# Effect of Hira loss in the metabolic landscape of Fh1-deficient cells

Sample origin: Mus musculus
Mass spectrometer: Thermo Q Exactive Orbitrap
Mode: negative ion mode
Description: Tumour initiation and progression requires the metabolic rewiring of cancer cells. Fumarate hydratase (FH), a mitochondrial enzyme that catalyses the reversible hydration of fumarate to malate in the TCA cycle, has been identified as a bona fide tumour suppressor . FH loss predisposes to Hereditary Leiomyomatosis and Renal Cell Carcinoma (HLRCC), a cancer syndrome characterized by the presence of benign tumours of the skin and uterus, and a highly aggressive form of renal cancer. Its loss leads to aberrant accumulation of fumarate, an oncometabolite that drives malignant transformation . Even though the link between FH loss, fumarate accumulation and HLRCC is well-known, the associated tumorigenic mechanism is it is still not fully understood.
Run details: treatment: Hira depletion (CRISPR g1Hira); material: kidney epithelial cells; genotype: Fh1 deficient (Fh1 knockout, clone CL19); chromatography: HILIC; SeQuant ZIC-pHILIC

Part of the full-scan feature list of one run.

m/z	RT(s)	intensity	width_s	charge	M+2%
378.013	710	3.7e5	13	-	-
256.911	710	3.2e5	10	-	-
234.914	710	2.9e5	14	-	-
621.977	710	1.1e5	8	-	-
412.883	711	7.3e5	35	-	-
406.035	711	7.2e5	18	-	-
474.814	711	3.6e5	14	-	-
586.855	711	3.2e5	21	-	-
118.952	711	3.0e5	53	-	-
296.870	711	1.6e5	15	-	-
534.806	711	1.5e5	14	-	-
148.041	711	1.3e5	18	-	-
314.906	713	1.0e6	21	-	-
280.036	713	9.0e5	13	-	-
316.869	713	3.5e5	16	-	-
256.918	713	2.3e5	8	-	-
73.232	713	2.1e5	14	-	-
601.989	713	2.0e5	5	-	-
352.891	713	1.8e5	14	-	-
246.074	713	1.4e5	10	-	-
149.097	713	1.3e5	14	-	-
488.879	714	8.0e5	20	-	-
504.013	714	3.9e5	18	-	-
198.918	714	3.4e5	23	-	-
96.945	714	2.9e5	17	-	-
572.791	714	1.9e5	12	-	-
292.941	714	1.7e5	23	-	-
405.057	714	1.4e5	8	-	-
392.906	714	1.3e5	8	-	-
652.758	715	3.7e5	20	-	-
96.994	715	2.9e5	14	-	-
432.857	715	2.6e5	16	-	-
167.852	715	2.4e5	15	-	-
185.155	715	2.3e5	249	-	-
283.265	715	1.9e5	6	-	-
134.047	715	1.7e5	7	-	-
136.962	715	1.6e5	29	-	-
398.887	716	2.6e5	20	-	-
134.061	716	2.5e5	244	-	-
322.045	716	1.9e5	8	-	-
684.832	717	2.0e5	13	-	-
125.097	717	1.7e5	12	-	-
416.842	717	1.1e5	24	-	-
176.923	717	9.3e4	13	-	-
87.009	718	8.3e5	13	-	-
230.991	718	3.0e5	13	-	-
169.850	718	2.7e5	190	-	-
140.977	718	2.2e5	12	-	-
732.722	718	2.1e5	13	-	-
231.015	720	1.0e6	7	-	-
194.958	720	4.9e5	17	-	-
554.779	720	2.4e5	16	-	-
510.860	720	1.8e5	25	-	-
177.092	720	1.4e5	8	-	-
129.092	721	1.0e6	42	-	-
203.068	721	2.8e5	9	-	-
326.092	721	1.7e5	9	-	-
88.004	721	1.5e5	12	-	-
136.986	721	1.4e5	6	-	-
114.999	722	9.9e5	8	-	-
115.000	722	9.8e5	5	-	-
115.007	722	8.8e5	10	-	-
133.020	722	2.1e5	6	-	-
336.063	722	1.3e5	9	-	-
238.977	722	1.2e5	7	-	-
154.088	722	1.1e5	8	-	-
84.009	723	8.8e5	134	-	-
357.000	723	6.0e5	16	-	-
200.944	723	1.1e5	34	-	-
221.183	724	2.1e5	281	-	-
178.885	725	2.8e5	7	-	-
261.039	725	1.6e5	9	-	-
155.072	725	9.9e4	3	-	-
454.977	725	9.2e4	10	-	-
129.033	726	7.7e5	212	-	-
482.962	726	8.1e4	7	-	-
152.535	728	9.0e4	6	-	-
128.035	729	7.0e5	56	-	-
103.004	729	7.7e4	14	-	-
164.036	729	7.6e4	9	-	-
152.987	730	7.7e5	8	-	-
135.945	730	2.8e5	41	-	-
156.013	730	2.8e5	526	-	-
608.837	730	9.4e4	14	-	-
416.852	730	8.7e4	13	-	-
126.056	730	7.8e4	7	-	-
241.012	731	4.4e5	7	-	-
80.965	731	3.6e5	29	-	-
323.029	731	1.1e5	13	-	-
137.941	731	1.1e5	13	-	-
96.978	731	9.2e4	13	-	-
102.020	731	8.6e4	64	-	-
192.067	731	8.0e4	45	-	-
166.976	731	7.9e4	8	-	-
74.025	732	1.9e5	135	-	-
172.025	732	1.6e5	28	-	-
706.815	732	7.9e4	7	-	-
93.035	733	9.9e5	7	-	-
338.989	733	3.3e5	13	-	-
189.052	735	5.1e5	10	-	-
262.007	735	2.6e5	9	-	-
364.945	736	2.1e5	9	-	-
150.980	736	1.4e5	8	-	-
535.039	737	2.4e5	8	-	-
98.967	737	1.9e5	9	-	-
309.006	737	9.5e4	6	-	-
127.897	737	9.3e4	23	-	-
268.916	737	8.8e4	6	-	-
199.134	737	7.9e4	6	-	-
256.237	737	7.6e4	9	-	-
583.047	739	1.4e5	8	-	-
205.160	739	1.2e5	273	-	-
213.186	739	8.5e4	175	-	-
271.105	740	6.0e5	9	1	-
485.070	740	2.2e5	8	-	-
144.054	740	1.5e5	6	-	-
72.280	740	9.3e4	8	-	-
311.098	740	8.9e4	7	-	-
117.056	740	8.3e4	13	-	-
93.019	740	7.9e4	22	-	-
138.020	742	8.3e5	55	1	-
198.992	742	1.6e5	58	-	-
663.027	742	1.3e5	7	-	-
290.113	742	8.6e4	8	-	-
282.021	743	5.1e5	8	2	-
480.983	743	3.4e5	14	-	-
141.264	743	1.1e5	8	-	-
405.000	743	7.7e4	7	-	-
109.041	744	1.7e5	273	-	-
103.040	744	9.7e4	258	-	-
265.148	745	2.5e5	65	-	-
363.126	745	1.9e5	34	-	-
268.998	745	8.9e4	7	-	-
125.900	746	2.4e5	22	-	-
96.009	746	1.4e5	71	-	-
82.030	746	9.9e4	76	-	-
281.979	746	8.1e4	12	-	-
184.002	747	5.0e5	10	-	-
112.041	747	1.3e5	275	-	-
141.003	747	1.0e5	57	-	-
129.092	748	9.8e5	7	-	-
88.040	748	3.1e5	230	-	-
362.052	748	2.1e5	14	-	-
211.134	748	1.0e5	235	-	-
219.165	748	9.9e4	28	-	-
256.237	748	8.4e4	31	-	-
137.941	748	8.0e4	19	-	-
273.014	750	2.9e5	8	-	-
236.984	750	2.2e5	59	-	-
194.956	750	1.4e5	19	-	-
273.004	750	1.3e5	9	-	-
194.901	751	2.6e5	60	-	-
178.885	752	5.7e5	58	-	-
266.741	752	1.8e5	233	-	-
125.900	752	1.6e5	5	-	-
198.899	752	9.2e4	51	-	-
632.783	752	8.0e4	12	-	-
288.132	753	5.2e5	9	1	-
80.965	753	3.2e5	13	-	-
425.082	753	2.5e5	10	-	-
319.044	753	1.7e5	9	-	-
198.894	753	1.5e5	59	-	-
534.806	753	1.3e5	10	-	-
234.969	753	1.2e5	48	-	-
137.025	753	9.3e4	55	-	-
386.109	753	8.0e4	7	-	-
216.982	754	7.3e5	12	-	-
133.052	754	4.2e5	250	-	-
403.999	755	2.0e5	12	-	-
272.001	755	1.7e5	9	-	-
125.900	755	1.5e5	9	-	-
500.974	757	1.7e5	22	-	-
129.092	758	9.3e5	19	-	-
454.977	758	2.7e5	9	-	-
97.029	758	8.0e4	170	-	-
108.046	758	7.7e4	27	-	-
356.990	759	5.6e5	12	1	-
373.101	759	4.7e5	8	1	-
143.035	759	3.0e5	263	-	-
118.999	759	1.0e5	12	-	-
96.977	759	1.0e5	17	-	-
603.967	760	3.7e5	21	1	-
527.958	760	3.5e5	21	1	20
149.009	760	1.2e5	16	-	-
126.499	760	8.6e4	19	-	-
263.476	761	1.8e5	20	2	-
135.971	761	1.3e5	135	-	-
172.993	761	1.1e5	57	-	-
154.975	761	9.4e4	10	-	-
701.944	761	7.7e4	17	-	-
219.563	762	2.8e5	9	2	-
440.133	762	2.5e5	8	1	-
247.991	764	8.6e4	8	-	-
282.963	765	3.1e5	9	-	-
127.077	765	1.7e5	279	-	-
742.070	765	1.4e5	12	-	-
249.150	765	1.1e5	242	-	-
309.507	765	1.0e5	8	-	-
176.944	765	8.4e4	7	-	-
284.911	765	8.3e4	9	-	-
